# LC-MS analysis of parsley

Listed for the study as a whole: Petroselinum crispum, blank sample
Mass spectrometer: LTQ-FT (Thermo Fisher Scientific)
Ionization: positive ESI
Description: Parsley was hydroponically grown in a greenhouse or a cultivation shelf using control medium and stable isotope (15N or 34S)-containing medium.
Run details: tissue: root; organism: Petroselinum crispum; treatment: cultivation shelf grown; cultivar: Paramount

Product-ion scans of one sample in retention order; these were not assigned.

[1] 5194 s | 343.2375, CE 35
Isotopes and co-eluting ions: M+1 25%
(284.2279 100)
(243.0579 57)
(325.2776 39)
(186.1417 34)
(205.0371 30)
(326.2729 27)
(245.1509 25)
(200.1027 14)
(172.0689 14)
(233.2114 14)
(244.1638 13)
(272.2426 11)
(193.1528 11)
(214.1687 9)
(230.2009 9)
(228.1794 9)
(298.3708 8)
(259.1537 7)

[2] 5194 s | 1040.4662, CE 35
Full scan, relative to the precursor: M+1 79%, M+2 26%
(1022.4910 100)
(893.5746 56)
(601.3506 51)
(748.3983 40)
(875.5955 21)
(619.3778 15)
(911.7491 15)
(892.9667 13)
(730.4087 13)
(475.5602 10)
(911.0610 9)
(404.3485 7)
(651.4045 6)
(685.3351 6)
(1004.5994 6)
(560.5060 5)
(548.3215 5)
(947.6682 5)

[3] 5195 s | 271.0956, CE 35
(203.1033 100)
(253.0353 6)

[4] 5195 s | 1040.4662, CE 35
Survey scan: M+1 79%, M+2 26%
(1022.4818 100)
(893.4359 55)
(601.3574 52)
(748.3504 43)
(894.5042 25)
(1023.5957 25)
(911.4028 23)
(875.4548 19)
(730.4982 16)
(619.2840 13)
(475.2504 12)
(602.4569 11)
(749.2687 8)
(404.3235 8)
(651.3057 7)
(876.6715 7)
(401.4789 6)
(731.4767 6)

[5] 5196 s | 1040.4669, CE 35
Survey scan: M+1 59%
(1022.5547 100)
(893.5031 62)
(601.3669 44)
(748.3781 42)
(911.2880 25)
(875.5889 18)
(619.3020 15)
(730.3748 14)
(404.3830 13)
(978.5511 8)
(475.2375 7)
(635.5203 7)
(473.3949 6)
(1021.3834 5)
(602.5239 5)
(401.3260 5)
(565.9196 5)
(1004.7300 4)

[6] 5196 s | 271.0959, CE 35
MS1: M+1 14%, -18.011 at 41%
(202.9754 100)
(253.0564 2)

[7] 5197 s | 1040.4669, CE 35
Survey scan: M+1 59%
(1022.5635 100)
(893.4690 63)
(601.3604 62)
(748.3055 41)
(1023.6609 32)
(911.3169 27)
(875.4818 27)
(894.4275 18)
(619.2379 17)
(730.5354 16)
(602.3966 16)
(404.3058 11)
(749.3746 11)
(475.2440 10)
(876.5494 9)
(912.3938 7)
(818.3950 6)
(620.5323 5)

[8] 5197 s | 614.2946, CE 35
(595.5142 100)
(596.5027 91)
(553.6415 52)
(449.4152 30)
(545.1971 27)
(585.6076 27)
(546.4039 26)
(590.9893 25)
(483.0349 22)
(478.7385 21)
(568.3828 20)
(521.3832 19)
(393.2825 18)
(567.3986 18)
(406.2306 17)
(570.6182 17)
(597.5398 17)
(584.4761 16)

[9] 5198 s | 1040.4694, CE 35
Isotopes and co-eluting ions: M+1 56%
(1023.5662 100)
(894.5128 50)
(602.3768 41)
(1024.6375 28)
(749.3563 27)
(748.4424 26)
(601.3179 24)
(876.4182 18)
(912.5082 14)
(895.5359 12)
(619.5207 11)
(731.4464 11)
(750.4327 9)
(620.3856 9)
(911.8262 9)
(405.3685 9)
(877.6364 9)
(893.5837 8)

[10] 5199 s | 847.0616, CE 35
(828.5068 100)
(800.2989 38)
(689.0298 35)
(682.1011 26)
(782.3702 25)
(559.4618 23)
(505.3069 23)
(725.9176 17)
(801.7046 16)
(814.6433 16)
(823.3591 15)
(437.9973 15)
(810.2266 15)
(486.6559 13)
(625.8168 13)
(545.2725 13)
(699.0570 12)
(487.3294 12)

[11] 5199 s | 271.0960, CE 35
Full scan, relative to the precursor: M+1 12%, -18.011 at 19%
(204.0090 100)
(203.0138 49)
(244.1655 3)
(254.1578 3)

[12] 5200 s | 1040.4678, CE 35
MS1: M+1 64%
(1023.4972 100)
(749.3600 42)
(894.5728 40)
(602.3964 38)
(601.3962 29)
(912.2452 29)
(1024.5105 28)
(893.8745 20)
(876.6548 19)
(748.2734 16)
(620.3782 12)
(731.5115 12)
(895.5446 11)
(750.4764 10)
(603.2716 10)
(619.3863 9)
(875.9923 8)
(1005.4891 8)

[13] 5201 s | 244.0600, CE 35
(226.1008 100)
(185.0982 96)
(183.9883 85)
(216.1613 69)
(159.0217 46)
(202.0838 35)
(160.1120 34)
(225.0540 34)
(173.0441 32)
(229.1017 29)
(145.1202 26)
(227.1600 26)
(172.0364 25)
(203.2060 23)
(143.9811 19)
(199.2089 19)
(157.9901 18)
(201.1841 18)

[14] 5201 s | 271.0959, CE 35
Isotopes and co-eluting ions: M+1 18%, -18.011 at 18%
(204.0375 100)
(203.0794 52)
(250.9861 3)

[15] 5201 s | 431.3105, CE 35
(413.3315 100)
(326.3249 6)
(400.3839 4)
(385.3377 4)
(271.2225 4)
(371.3830 3)
(399.3668 2)
(389.4075 2)
(333.3078 2)
(329.3438 2)
(390.4228 2)
(403.2370 2)

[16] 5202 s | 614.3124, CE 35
(595.5191 100)
(478.4388 92)
(596.4517 72)
(553.5336 50)
(545.7637 40)
(583.5415 28)
(479.4125 24)
(477.1368 19)
(277.1819 18)
(554.6733 18)
(429.2526 17)
(413.2315 16)
(571.1886 16)
(432.7216 15)
(572.7748 15)
(549.4514 15)
(574.3605 15)
(597.2735 15)

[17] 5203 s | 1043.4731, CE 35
(1024.4895 100)
(895.4270 46)
(750.3962 22)
(603.3794 20)
(602.4058 20)
(749.4342 17)
(601.3720 16)
(1025.7527 15)
(913.3329 15)
(877.5017 15)
(748.4402 10)
(894.4077 8)
(1006.2053 7)
(732.5427 7)
(621.4770 7)
(731.5192 6)
(751.4648 6)
(730.3281 5)

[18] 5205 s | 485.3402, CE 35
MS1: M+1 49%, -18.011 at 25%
(467.3622 100)
(457.4457 43)
(387.3317 35)
(343.3349 27)
(359.2963 27)
(401.4069 25)
(357.2667 19)
(373.1313 18)
(386.3188 15)
(383.4306 14)
(429.4757 14)
(345.2219 13)
(341.3547 13)
(255.0833 12)
(369.4176 12)
(271.2368 11)
(339.2922 11)
(243.2086 11)

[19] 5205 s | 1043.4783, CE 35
(1024.5221 100)
(895.4457 54)
(603.3853 29)
(750.4153 26)
(601.3203 23)
(913.3849 22)
(602.3468 20)
(1025.7136 17)
(877.5020 17)
(748.4016 15)
(749.2978 14)
(1006.4076 12)
(732.3978 10)
(896.5646 10)
(894.4762 9)
(731.4318 9)
(620.3405 8)
(619.2402 8)

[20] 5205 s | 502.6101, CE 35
(356.3162 100)
(470.3200 69)
(364.1202 60)
(384.3343 60)
(485.4447 56)
(484.3582 53)
(357.3058 34)
(272.1394 24)
(365.2032 19)
(474.3674 19)
(402.2080 18)
(258.0452 18)
(273.1605 17)
(456.2454 15)
(270.2043 14)
(471.4553 13)
(418.4259 13)
(404.3575 13)

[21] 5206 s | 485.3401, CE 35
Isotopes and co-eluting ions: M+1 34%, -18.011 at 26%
(467.4341 100)
(457.3961 59)
(343.2643 40)
(359.3758 39)
(357.2975 29)
(387.4242 24)
(429.3129 19)
(341.3043 18)
(373.3831 17)
(386.3643 17)
(243.1427 17)
(257.0110 15)
(383.2603 14)
(259.2480 13)
(331.3318 13)
(355.4241 13)
(219.1835 13)
(358.4026 12)

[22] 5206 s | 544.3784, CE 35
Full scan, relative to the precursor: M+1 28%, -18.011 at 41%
(526.4428 100)
(498.6012 25)
(416.4171 21)
(503.1235 12)
(434.5325 11)
(484.2912 9)
(508.4036 8)
(398.2563 7)
(527.5018 6)
(490.4516 6)
(374.4007 6)
(444.9006 6)
(415.4045 6)
(362.3989 6)
(515.6790 6)
(400.4312 6)
(418.3905 5)
(497.9483 5)

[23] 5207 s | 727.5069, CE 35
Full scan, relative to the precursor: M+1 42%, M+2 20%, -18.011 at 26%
(709.5965 100)
(599.4653 47)
(699.8503 37)
(671.7408 32)
(629.5318 22)
(585.4238 21)
(601.5665 20)
(583.6633 15)
(571.5819 14)
(681.7082 12)
(483.5540 12)
(471.3528 12)
(691.6326 11)
(653.6099 11)
(655.3770 11)
(573.6214 11)
(642.5182 11)
(611.5809 10)

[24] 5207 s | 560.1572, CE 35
(526.1110 100)
(492.0673 27)
(424.9807 17)
(391.0366 14)
(323.1341 10)
(357.0046 9)
(399.6672 5)
(458.0039 4)
(203.1138 4)
(541.3625 4)
(271.0698 3)
(542.3518 3)
(331.6873 2)

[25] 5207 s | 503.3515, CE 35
(485.3589 100)
(299.1644 16)
(475.5164 15)
(361.3703 14)
(467.5302 13)
(357.3001 12)
(457.4648 11)
(377.4089 10)
(405.3891 9)
(359.3544 9)
(470.6516 8)
(375.3976 7)
(259.2441 7)
(373.3190 7)
(219.0552 7)
(418.3829 6)
(356.4424 6)
(301.2599 6)

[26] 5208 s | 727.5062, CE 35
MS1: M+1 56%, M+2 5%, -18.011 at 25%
(709.7482 100)
(599.5483 56)
(699.7474 47)
(671.5800 39)
(601.5855 27)
(585.5733 24)
(629.6119 19)
(681.5359 18)
(708.8793 18)
(573.5587 16)
(581.7355 16)
(571.5349 15)
(501.4706 15)
(559.5242 14)
(583.6890 14)
(471.4232 13)
(529.5145 12)
(628.6453 12)

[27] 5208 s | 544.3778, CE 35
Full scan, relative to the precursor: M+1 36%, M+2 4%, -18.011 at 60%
(526.4103 100)
(498.4395 39)
(416.3609 29)
(516.5627 22)
(434.4683 12)
(445.3532 11)
(398.3723 8)
(430.3983 6)
(500.6605 6)
(444.5358 6)
(502.8693 6)
(508.4693 6)
(418.4546 6)
(402.3082 6)
(384.3145 5)
(388.3481 5)
(357.1808 5)
(527.3422 5)

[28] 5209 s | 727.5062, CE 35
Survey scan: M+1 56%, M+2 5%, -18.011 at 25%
(709.6076 100)
(599.4989 75)
(710.6760 57)
(671.5435 48)
(699.6603 40)
(600.5571 32)
(601.5423 28)
(629.3608 27)
(700.7502 27)
(672.6461 21)
(583.5611 17)
(573.5239 16)
(602.6185 16)
(585.5353 15)
(571.5236 15)
(681.5984 13)
(581.6093 13)
(457.5256 12)

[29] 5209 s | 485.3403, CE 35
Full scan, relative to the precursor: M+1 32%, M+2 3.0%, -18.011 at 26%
(467.4289 100)
(387.3234 72)
(457.4532 69)
(468.4350 62)
(359.3563 56)
(343.3237 46)
(401.3951 39)
(458.4847 36)
(357.3132 33)
(386.2359 24)
(358.3240 24)
(344.3593 24)
(373.2832 23)
(369.3086 23)
(388.3375 23)
(243.2632 21)
(259.2201 20)
(429.4803 20)

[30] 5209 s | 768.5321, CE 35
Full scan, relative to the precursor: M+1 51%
(640.5182 100)
(750.7747 88)
(712.5633 71)
(740.6896 59)
(647.6354 35)
(526.3975 31)
(727.7130 21)
(750.0635 21)
(726.5038 21)
(642.5992 19)
(686.4940 17)
(641.5259 16)
(612.6285 15)
(622.7093 15)
(598.5173 15)
(614.8224 14)
(656.7538 14)
(514.6945 13)
